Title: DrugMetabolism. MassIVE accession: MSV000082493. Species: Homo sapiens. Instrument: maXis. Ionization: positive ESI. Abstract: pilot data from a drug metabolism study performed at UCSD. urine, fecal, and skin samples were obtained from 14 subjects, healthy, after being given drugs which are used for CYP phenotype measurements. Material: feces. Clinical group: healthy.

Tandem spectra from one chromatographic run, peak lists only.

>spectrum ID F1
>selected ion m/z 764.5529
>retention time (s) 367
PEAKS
99.073/18
101.090/22
115.070/32
117.086/100
118.089/22
137.106/23
157.119/30
159.136/21
166.126/30
175.132/47
186.123/21
224.167/23
233.173/69
291.216/55

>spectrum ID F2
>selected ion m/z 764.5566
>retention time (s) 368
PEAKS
99.075/35
101.091/31
108.080/51
115.069/43
117.088/60
137.105/44
157.121/40
166.127/33
175.131/100
195.149/21
233.176/37
262.195/26
291.217/22
309.228/22

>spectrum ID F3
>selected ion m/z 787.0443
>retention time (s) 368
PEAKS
99.074/16
115.070/18
117.086/15
186.121/11
234.171/12
273.179/11
783.541/100
783.662/12
783.869/67
784.207/95
784.541/40
784.872/13
785.536/21
787.040/89

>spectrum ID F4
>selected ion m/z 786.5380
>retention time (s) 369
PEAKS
115.072/11
118.090/7
175.134/7
186.121/13
337.106/11
365.132/7
447.291/8
619.392/9
783.558/21
783.726/7
783.872/55
784.205/38
784.538/26
786.541/100

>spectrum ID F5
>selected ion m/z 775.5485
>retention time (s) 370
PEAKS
117.086/38
157.101/26
175.129/47
186.123/48
215.142/37
233.174/29
244.164/100
273.183/52
291.219/25
302.211/40
389.250/30
447.294/42
505.341/29
563.375/34

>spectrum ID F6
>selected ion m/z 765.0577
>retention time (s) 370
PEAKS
87.038/25
108.082/56
115.072/30
117.088/100
118.089/24
137.103/47
157.118/48
166.123/26
175.130/87
195.149/29
204.152/20
233.174/89
234.174/20
291.213/22

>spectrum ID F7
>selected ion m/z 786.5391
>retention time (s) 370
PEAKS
117.087/7
215.146/4
235.156/4
337.107/3
505.330/3
783.536/26
783.603/4
783.873/34
784.053/8
784.153/4
784.203/13
784.562/10
784.872/12
786.542/100

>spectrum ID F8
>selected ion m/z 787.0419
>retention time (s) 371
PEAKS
117.083/6
166.129/4
175.133/5
215.149/5
244.169/4
273.188/6
783.530/14
783.870/28
784.052/4
784.210/20
784.545/15
784.874/6
785.534/18
787.042/100

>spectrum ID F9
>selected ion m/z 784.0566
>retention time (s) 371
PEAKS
108.080/29
115.070/22
117.085/31
137.101/29
157.104/29
157.122/46
175.131/100
186.120/24
233.176/54
337.104/32
389.255/35
447.279/24
621.441/24
784.058/52

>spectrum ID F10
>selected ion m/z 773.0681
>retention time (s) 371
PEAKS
115.072/53
117.087/47
175.131/94
186.122/100
215.144/71
233.173/41
244.164/84
273.188/57
389.251/51
447.293/67
505.329/63
563.380/45
621.418/68
679.465/45

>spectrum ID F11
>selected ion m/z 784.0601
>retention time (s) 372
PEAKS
99.077/26
101.089/26
117.086/100
137.106/28
166.127/33
175.130/73
233.171/48
291.215/39
302.209/34
337.108/29
563.383/27
679.457/27
782.249/34
784.058/46

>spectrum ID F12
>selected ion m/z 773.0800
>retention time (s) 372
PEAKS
115.070/49
117.087/49
157.121/47
175.132/46
215.143/45
244.169/53
273.186/100
302.208/71
389.250/50
505.330/59
563.374/48
621.424/50
679.462/56
771.514/81

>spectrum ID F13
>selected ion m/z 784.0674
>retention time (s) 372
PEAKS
87.038/40
101.084/24
115.070/49
117.085/47
157.122/26
175.129/100
186.123/73
233.171/37
234.170/30
291.216/29
445.231/29
621.432/33
737.499/27
784.075/37

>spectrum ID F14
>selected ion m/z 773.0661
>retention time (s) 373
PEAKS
101.090/42
117.086/47
175.130/61
186.121/51
215.144/40
233.174/34
273.183/49
291.220/33
302.206/73
447.294/53
505.335/35
621.417/42
680.458/33
771.524/100

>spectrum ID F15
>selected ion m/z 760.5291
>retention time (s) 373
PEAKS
87.036/37
99.075/20
108.082/35
115.068/26
117.087/65
137.103/22
157.121/27
166.124/34
175.132/100
204.153/17
231.157/18
233.175/56
262.194/19
291.216/19

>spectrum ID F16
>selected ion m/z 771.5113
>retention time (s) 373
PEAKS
99.077/29
115.071/45
117.086/67
175.132/54
186.121/63
215.142/100
233.176/46
244.166/71
273.185/70
302.206/41
331.226/40
563.377/41
621.421/34
771.513/88

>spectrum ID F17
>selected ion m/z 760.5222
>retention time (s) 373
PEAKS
99.075/29
108.080/78
115.069/28
117.088/100
137.103/54
146.108/15
157.121/38
175.129/53
200.119/18
215.167/21
233.174/97
291.214/40
320.248/15
349.258/21

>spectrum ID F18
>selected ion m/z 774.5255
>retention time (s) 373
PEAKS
117.086/34
157.100/51
175.131/46
186.121/73
215.143/63
244.162/41
273.185/58
389.251/39
447.295/50
563.373/36
679.459/50
771.519/88
772.020/100
772.512/42

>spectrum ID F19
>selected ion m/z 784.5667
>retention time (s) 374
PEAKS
87.041/34
99.075/29
108.081/60
115.071/42
117.085/60
157.117/37
166.124/29
175.131/100
186.123/31
233.177/57
244.160/20
253.179/16
291.221/17
784.575/40

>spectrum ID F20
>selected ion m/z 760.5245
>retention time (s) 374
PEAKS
87.039/21
99.076/18
108.083/27
115.071/32
117.087/96
137.103/37
157.117/28
166.126/32
175.129/100
195.147/25
233.173/63
262.196/46
291.215/27
349.260/19

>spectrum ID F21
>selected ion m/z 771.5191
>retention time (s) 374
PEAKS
81.024/39
99.075/35
108.081/45
117.084/77
157.124/44
175.129/56
233.169/47
235.163/29
244.162/30
279.196/28
331.225/40
447.296/45
679.466/48
771.519/100

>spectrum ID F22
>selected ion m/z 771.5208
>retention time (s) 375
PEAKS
99.072/33
101.091/55
115.071/39
117.085/56
137.103/35
175.132/97
186.124/65
233.167/42
273.184/61
302.205/31
447.299/39
563.386/33
621.427/41
771.510/100

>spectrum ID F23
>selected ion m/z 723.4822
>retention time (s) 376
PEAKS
495.269/19
496.269/14
551.336/28
552.347/12
607.388/37
608.359/8
608.397/22
609.401/6
663.454/100
663.534/5
664.459/34
665.448/11
685.439/21
686.441/9

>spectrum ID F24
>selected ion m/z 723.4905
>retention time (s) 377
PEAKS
383.146/11
439.198/10
495.265/23
496.273/5
551.326/26
552.226/4
552.328/10
607.396/40
608.392/11
663.455/100
664.455/60
665.458/11
685.437/38
686.431/10

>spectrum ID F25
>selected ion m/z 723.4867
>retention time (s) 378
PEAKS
439.202/8
440.213/5
495.262/15
496.272/3
497.297/3
551.328/31
552.337/10
607.391/41
608.399/16
663.453/100
664.458/52
665.460/9
685.438/30
686.443/9

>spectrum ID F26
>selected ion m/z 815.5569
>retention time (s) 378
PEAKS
99.075/8
101.078/6
117.088/8
175.129/15
215.137/8
262.000/7
337.104/7
412.091/6
447.296/7
525.346/7
525.854/6
554.363/8
796.542/6
815.563/100

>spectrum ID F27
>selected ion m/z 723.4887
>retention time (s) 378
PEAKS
383.139/4
439.201/13
495.266/15
496.269/5
551.327/27
552.332/13
607.390/41
608.395/18
609.389/5
663.454/100
664.457/68
665.461/9
685.434/29
686.434/8

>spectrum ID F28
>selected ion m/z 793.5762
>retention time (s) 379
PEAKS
87.036/27
99.076/33
108.080/18
115.069/21
117.086/57
137.103/36
157.122/16
166.127/22
175.130/100
195.148/16
204.154/43
233.172/78
262.194/32
291.216/34

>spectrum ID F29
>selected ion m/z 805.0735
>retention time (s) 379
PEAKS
117.088/100
157.118/44
175.131/53
186.124/37
215.143/41
244.166/34
273.187/35
302.208/32
505.332/39
679.457/49
737.508/36
802.885/71
803.218/51
803.559/55

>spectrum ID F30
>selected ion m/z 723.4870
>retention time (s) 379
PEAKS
383.143/2
439.204/6
440.207/2
495.265/15
496.271/3
551.330/19
552.333/6
607.389/27
608.396/13
663.454/100
664.458/48
665.460/9
685.436/23
686.443/7

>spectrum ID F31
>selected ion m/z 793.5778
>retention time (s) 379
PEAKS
101.092/26
108.080/52
115.071/26
117.088/74
137.102/41
166.127/23
175.130/100
195.147/22
204.153/65
215.159/28
233.172/86
262.197/88
291.215/57
349.262/23

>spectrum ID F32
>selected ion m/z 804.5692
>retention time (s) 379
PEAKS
117.087/46
175.131/100
186.123/43
215.141/28
233.173/27
244.166/27
273.189/25
447.293/29
505.334/37
563.382/27
621.414/29
679.461/37
737.504/31
802.889/32

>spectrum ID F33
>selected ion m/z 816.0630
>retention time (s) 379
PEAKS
115.068/6
117.086/11
215.147/6
233.172/6
273.175/5
302.206/5
525.354/8
621.410/4
809.454/5
813.078/9
813.554/7
813.579/7
814.553/24
816.062/100

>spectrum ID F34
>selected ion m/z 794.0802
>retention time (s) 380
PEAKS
99.075/33
101.092/25
108.082/31
115.072/28
117.086/100
137.101/51
157.119/43
166.126/36
175.130/96
204.152/60
233.173/95
262.194/57
271.200/24
291.216/56

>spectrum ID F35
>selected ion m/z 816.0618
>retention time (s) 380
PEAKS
157.114/4
186.120/7
215.149/7
233.172/6
302.206/4
439.297/3
467.310/5
525.349/5
621.423/6
737.490/4
813.089/8
813.580/7
814.553/21
816.062/100

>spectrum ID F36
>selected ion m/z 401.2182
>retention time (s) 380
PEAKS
90.050/10
135.967/11
163.072/41
213.048/10
271.109/11
335.809/10
352.681/100
353.186/17
353.677/23
354.194/18
367.987/14
378.006/26
378.999/17
387.002/10

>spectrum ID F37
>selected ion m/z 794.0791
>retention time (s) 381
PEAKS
99.077/22
108.081/47
115.071/22
117.086/66
157.120/29
166.125/34
175.129/100
195.146/23
204.151/52
233.171/89
262.195/68
291.217/77
349.259/28
367.270/24

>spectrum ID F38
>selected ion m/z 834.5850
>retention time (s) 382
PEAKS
157.121/18
173.077/100
186.119/21
235.157/19
273.186/18
286.852/18
305.871/26
331.230/20
360.245/29
505.341/26
534.383/19
563.379/24
795.551/18
804.574/19

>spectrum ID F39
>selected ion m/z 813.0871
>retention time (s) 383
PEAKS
157.110/58
175.129/92
186.122/76
195.145/100
215.140/47
233.173/86
244.167/50
331.228/85
337.098/63
380.746/59
701.436/49
737.504/69
795.552/59
810.615/43

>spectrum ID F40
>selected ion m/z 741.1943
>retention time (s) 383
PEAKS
149.039/14
239.092/16
281.050/18
299.061/100
300.062/39
301.057/16
355.070/21
359.026/31
360.029/14
415.035/18
429.090/31
503.110/72
504.109/23
505.108/15

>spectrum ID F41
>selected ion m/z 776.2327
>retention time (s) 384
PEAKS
223.062/28
225.044/25
299.059/38
300.064/24
355.069/86
356.068/36
357.063/33
359.022/41
371.101/100
372.098/52
373.099/21
429.089/38
430.091/22
445.125/51

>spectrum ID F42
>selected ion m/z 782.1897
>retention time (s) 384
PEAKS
108.080/37
115.071/28
117.087/41
124.085/16
166.122/22
175.132/53
233.173/34
355.070/22
357.067/18
373.102/25
445.123/20
447.121/27
663.449/19
782.191/100

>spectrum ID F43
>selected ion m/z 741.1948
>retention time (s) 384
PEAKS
167.053/17
239.093/28
299.060/100
300.063/34
301.060/18
355.070/21
359.029/32
360.029/18
415.034/31
429.091/51
430.090/20
503.108/88
504.107/40
505.102/21

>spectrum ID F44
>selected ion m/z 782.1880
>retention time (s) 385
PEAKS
87.038/40
108.081/30
115.072/31
117.085/87
137.103/68
166.125/51
175.131/100
176.138/28
224.169/30
233.175/48
301.058/27
355.066/24
373.091/31
782.184/100

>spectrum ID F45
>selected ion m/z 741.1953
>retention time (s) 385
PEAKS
225.040/13
239.097/16
281.052/16
299.061/100
300.061/26
301.064/20
355.070/25
359.029/49
415.030/28
429.091/62
430.090/14
431.079/15
503.106/56
504.110/20

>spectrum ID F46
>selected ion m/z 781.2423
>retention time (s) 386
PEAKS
99.078/25
115.072/31
117.087/100
157.119/22
166.130/38
175.133/47
176.135/25
204.148/15
233.176/30
286.012/16
291.237/21
291.897/16
373.098/16
438.790/17

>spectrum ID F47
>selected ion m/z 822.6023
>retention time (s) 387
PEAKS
99.074/28
108.084/30
115.070/17
117.087/87
118.088/17
137.100/24
146.108/20
159.136/18
175.129/96
195.144/19
233.173/100
262.195/30
291.213/40
349.255/21

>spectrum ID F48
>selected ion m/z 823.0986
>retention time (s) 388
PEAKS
99.073/23
108.080/36
115.071/24
117.086/100
137.104/44
157.122/24
166.125/28
175.129/95
195.144/42
233.171/52
262.194/32
291.216/36
291.717/26
349.260/22

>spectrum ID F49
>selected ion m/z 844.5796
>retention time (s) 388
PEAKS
117.085/5
223.097/5
273.188/5
279.217/5
298.721/5
447.287/9
503.313/5
822.923/6
841.593/8
841.921/13
842.095/15
842.269/7
842.591/10
844.580/100

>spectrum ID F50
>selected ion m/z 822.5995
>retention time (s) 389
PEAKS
99.075/17
101.091/16
115.070/38
117.087/56
137.102/42
157.119/26
159.134/24
175.130/67
195.148/19
204.151/25
233.173/100
234.176/16
291.216/43
349.256/17

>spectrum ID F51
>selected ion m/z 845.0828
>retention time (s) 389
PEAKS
318.231/4
357.216/3
389.242/4
447.295/4
621.383/3
795.546/3
841.571/8
841.915/11
842.092/10
842.554/5
842.607/4
843.115/3
843.576/13
845.082/100

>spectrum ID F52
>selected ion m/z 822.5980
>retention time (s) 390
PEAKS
87.039/26
101.090/22
108.081/40
115.069/32
117.087/68
137.105/29
157.119/24
166.126/29
175.131/67
204.151/42
233.174/100
262.194/41
291.217/27
349.258/23

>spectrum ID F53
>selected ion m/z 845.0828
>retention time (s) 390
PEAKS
157.100/5
302.207/7
389.251/4
505.333/5
737.508/5
841.586/5
841.649/4
841.919/4
842.109/12
842.246/4
842.607/13
842.885/4
843.568/20
845.079/100

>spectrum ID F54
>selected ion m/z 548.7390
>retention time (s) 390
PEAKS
79.059/26
95.052/24
108.079/41
115.071/31
117.087/52
137.102/57
175.131/100
219.100/27
323.250/26
337.106/37
349.268/30
367.266/23
494.004/26
545.523/24

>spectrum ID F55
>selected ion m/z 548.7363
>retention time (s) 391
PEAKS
87.037/21
108.080/70
117.083/44
137.104/29
166.126/20
175.127/100
233.173/64
234.169/20
291.216/28
299.343/28
337.107/35
425.313/25
483.358/27
507.865/20

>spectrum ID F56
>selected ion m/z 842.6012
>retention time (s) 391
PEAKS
108.080/36
117.090/73
175.133/100
231.158/42
233.181/44
244.165/66
272.162/36
289.194/30
302.205/88
447.300/42
503.314/33
526.382/37
840.567/34
842.589/88

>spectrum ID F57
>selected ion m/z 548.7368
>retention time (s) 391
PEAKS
87.037/38
101.093/21
108.080/93
117.087/100
137.103/27
157.119/31
175.132/42
204.159/18
233.172/35
289.206/18
337.103/21
338.106/20
367.264/17
383.164/19

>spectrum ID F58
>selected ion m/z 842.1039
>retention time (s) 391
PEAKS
115.071/36
157.099/28
224.168/26
233.168/40
244.167/35
337.103/26
505.338/36
563.382/39
622.418/33
679.456/46
680.472/30
795.559/27
806.708/33
842.116/100

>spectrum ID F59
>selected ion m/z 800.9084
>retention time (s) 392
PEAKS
99.073/26
101.095/22
108.083/26
115.064/15
117.085/100
137.105/22
173.122/18
175.132/59
233.173/19
235.159/25
291.218/22
310.222/15
425.317/23
797.768/15

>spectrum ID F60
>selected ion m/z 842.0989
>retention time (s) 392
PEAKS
101.093/27
115.076/37
117.085/41
175.132/30
233.176/30
291.724/28
360.256/34
371.237/25
407.300/37
563.375/35
796.529/24
838.724/24
839.923/25
842.101/100

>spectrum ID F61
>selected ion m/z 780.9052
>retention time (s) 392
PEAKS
99.074/55
108.080/17
115.071/58
117.086/100
118.092/17
137.102/22
175.132/72
195.147/22
204.150/20
233.176/14
262.195/17
291.218/16
337.100/16
715.529/19

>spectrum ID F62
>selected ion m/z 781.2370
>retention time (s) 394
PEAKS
99.076/48
101.092/16
108.080/70
115.070/36
117.087/95
137.100/36
157.120/17
166.124/15
175.130/100
195.148/28
224.169/15
233.174/53
262.192/34
292.218/18

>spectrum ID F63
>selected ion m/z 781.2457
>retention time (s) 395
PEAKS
87.038/22
99.074/14
108.081/27
115.070/18
117.085/100
137.099/14
157.119/30
159.130/18
166.124/23
175.131/80
176.133/18
233.175/63
291.212/14
320.241/18

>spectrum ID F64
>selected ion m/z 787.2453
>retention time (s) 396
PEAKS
99.077/42
101.092/34
108.081/20
115.073/27
117.087/100
137.105/47
157.120/32
159.135/25
166.122/46
175.129/23
215.148/29
233.172/42
447.295/26
783.875/24

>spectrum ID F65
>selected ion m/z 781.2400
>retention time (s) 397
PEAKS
99.075/29
108.080/71
115.071/43
117.085/86
137.103/20
166.122/21
175.130/100
176.133/23
195.152/13
204.156/32
233.175/86
291.216/24
349.262/22
425.319/17

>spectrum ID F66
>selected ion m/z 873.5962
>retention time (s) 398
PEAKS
117.087/8
175.129/8
203.091/6
300.192/6
366.124/6
418.292/8
447.282/6
822.582/7
835.551/7
853.129/6
871.080/7
871.121/12
871.628/10
873.598/100

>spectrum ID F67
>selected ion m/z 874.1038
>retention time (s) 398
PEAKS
214.101/9
214.135/15
235.150/11
264.180/8
302.830/10
505.335/10
519.696/10
679.470/13
795.548/11
871.122/12
871.620/30
872.147/12
872.595/20
874.101/100

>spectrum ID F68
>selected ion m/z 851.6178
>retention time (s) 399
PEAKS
99.076/58
108.082/38
115.071/41
117.087/55
137.103/32
159.136/29
166.127/25
175.131/40
204.153/71
233.173/100
262.197/44
291.215/44
320.241/28
320.743/29

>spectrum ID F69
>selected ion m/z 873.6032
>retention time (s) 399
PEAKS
101.085/3
115.070/5
117.087/3
166.131/3
175.132/3
251.184/3
447.288/6
581.166/3
733.390/3
796.547/3
863.099/5
871.117/5
871.625/9
873.599/100

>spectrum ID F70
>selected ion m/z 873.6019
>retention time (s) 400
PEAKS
186.123/9
214.138/5
215.161/3
273.190/4
282.171/3
337.102/4
360.251/3
408.776/4
563.391/4
795.520/3
853.579/3
871.108/10
871.622/15
873.602/100

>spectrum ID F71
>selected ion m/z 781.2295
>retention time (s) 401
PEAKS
87.039/25
115.071/28
117.086/100
137.106/16
157.118/28
158.120/19
166.122/22
175.130/99
195.145/18
233.172/55
262.195/18
291.218/14
292.225/13
349.274/16

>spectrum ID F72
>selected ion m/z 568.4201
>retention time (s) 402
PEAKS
87.042/23
99.075/27
108.082/46
115.071/18
115.964/19
117.085/62
137.103/55
157.118/22
166.123/42
175.131/100
233.170/31
282.275/20
310.306/22
565.560/29

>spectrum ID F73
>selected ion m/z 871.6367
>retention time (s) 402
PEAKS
115.068/39
117.085/87
159.139/49
267.186/53
286.863/38
331.732/49
369.251/49
378.779/45
447.297/35
563.370/41
621.425/74
666.446/39
853.586/40
871.635/100

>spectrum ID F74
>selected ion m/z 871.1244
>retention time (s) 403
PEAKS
157.119/31
175.130/32
186.122/50
215.135/26
233.173/28
389.262/36
445.281/27
447.303/27
534.890/29
621.416/30
680.454/28
798.227/29
867.101/36
871.119/100

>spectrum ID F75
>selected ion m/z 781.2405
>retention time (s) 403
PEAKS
108.080/20
115.068/14
117.087/96
119.081/15
137.104/27
157.118/29
166.128/15
175.130/100
176.134/15
195.151/24
233.174/39
262.193/17
291.214/33
425.310/14

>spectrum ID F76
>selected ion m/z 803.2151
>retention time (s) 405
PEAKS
99.072/16
101.089/10
115.070/23
117.087/36
137.101/16
157.120/13
166.126/20
175.131/53
176.132/11
233.172/36
291.217/14
407.306/10
801.563/30
803.220/100

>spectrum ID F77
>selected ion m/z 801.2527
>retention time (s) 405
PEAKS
81.064/22
108.082/63
115.070/32
117.084/51
157.119/29
166.123/19
175.130/75
195.146/20
233.174/100
273.189/34
349.250/25
409.264/22
438.289/21
465.336/38

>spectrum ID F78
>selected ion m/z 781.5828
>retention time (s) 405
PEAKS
87.039/16
99.076/24
108.081/23
115.070/27
117.087/100
157.118/22
166.126/33
175.131/82
195.145/36
204.154/19
224.166/21
233.176/58
291.213/59
367.270/16

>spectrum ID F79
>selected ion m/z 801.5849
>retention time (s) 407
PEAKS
87.037/21
99.076/40
108.081/24
115.070/32
117.086/100
137.104/40
157.119/22
166.128/32
175.127/34
195.146/41
233.170/24
291.219/41
349.261/36
621.418/29

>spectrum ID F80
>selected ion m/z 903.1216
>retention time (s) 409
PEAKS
206.137/7
316.862/7
331.224/8
337.238/9
368.755/6
411.880/7
447.311/6
621.432/10
627.227/8
853.553/9
900.123/10
900.636/21
901.608/20
903.123/100

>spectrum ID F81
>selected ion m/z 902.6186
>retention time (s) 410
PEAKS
157.098/12
157.120/9
186.103/7
302.704/6
389.259/13
413.978/10
541.425/8
621.420/9
634.049/6
853.584/8
880.171/6
900.128/12
900.646/15
902.620/100

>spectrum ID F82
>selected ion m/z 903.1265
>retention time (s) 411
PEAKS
125.056/4
156.095/5
239.225/4
310.203/4
331.205/5
341.244/4
561.360/4
853.182/4
899.617/4
900.145/10
900.287/4
900.650/16
901.150/7
903.125/100

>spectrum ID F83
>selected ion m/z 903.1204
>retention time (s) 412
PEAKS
117.084/4
186.124/5
505.328/8
563.374/5
621.419/4
798.855/4
899.643/5
900.120/4
900.165/6
900.654/6
901.161/7
901.575/4
901.620/10
903.125/100

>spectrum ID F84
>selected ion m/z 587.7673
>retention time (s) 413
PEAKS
99.076/40
101.096/9
108.082/51
115.073/10
117.085/100
137.104/51
146.109/11
175.130/33
204.157/22
262.190/11
291.215/11
291.714/10
328.176/9
586.055/11

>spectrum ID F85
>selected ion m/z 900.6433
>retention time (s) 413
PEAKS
117.085/65
118.084/62
157.122/59
175.132/63
186.122/100
244.164/59
255.157/47
447.305/42
472.002/39
505.343/60
679.446/60
737.505/48
897.704/39
900.642/43

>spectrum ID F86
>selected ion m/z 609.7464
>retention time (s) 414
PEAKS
211.031/11
224.122/15
233.134/12
233.171/12
247.831/18
291.213/14
319.179/11
389.254/13
410.270/12
496.315/19
590.906/13
602.076/12
607.695/12
609.744/100

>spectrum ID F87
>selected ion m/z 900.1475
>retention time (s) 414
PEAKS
117.087/47
166.124/34
215.139/48
233.170/49
271.158/33
273.187/61
291.215/42
406.483/28
447.286/82
563.363/31
737.516/27
796.588/27
896.762/29
900.146/100

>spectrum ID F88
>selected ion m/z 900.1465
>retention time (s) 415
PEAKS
117.090/15
157.113/29
175.127/45
215.140/20
233.170/28
244.169/39
309.233/20
331.217/15
368.265/19
389.269/23
447.302/32
679.460/23
898.159/19
900.146/100

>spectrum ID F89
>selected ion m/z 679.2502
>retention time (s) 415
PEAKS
137.101/5
139.071/5
166.135/6
225.177/6
285.035/7
337.105/88
338.100/12
365.069/6
365.136/100
366.133/16
367.148/7
408.746/5
495.258/8
677.458/7

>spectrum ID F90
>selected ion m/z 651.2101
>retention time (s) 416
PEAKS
236.239/4
250.246/3
264.266/10
311.316/2
337.104/100
337.188/3
338.105/38
339.105/7
421.236/2
512.671/2
632.638/7
633.636/5
636.343/3
648.382/4

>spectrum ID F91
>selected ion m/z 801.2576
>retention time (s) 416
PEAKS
99.073/39
117.086/45
157.122/55
166.093/22
175.128/71
186.123/20
204.156/83
215.162/27
232.791/25
233.170/100
319.181/30
409.281/25
429.283/51
554.362/23
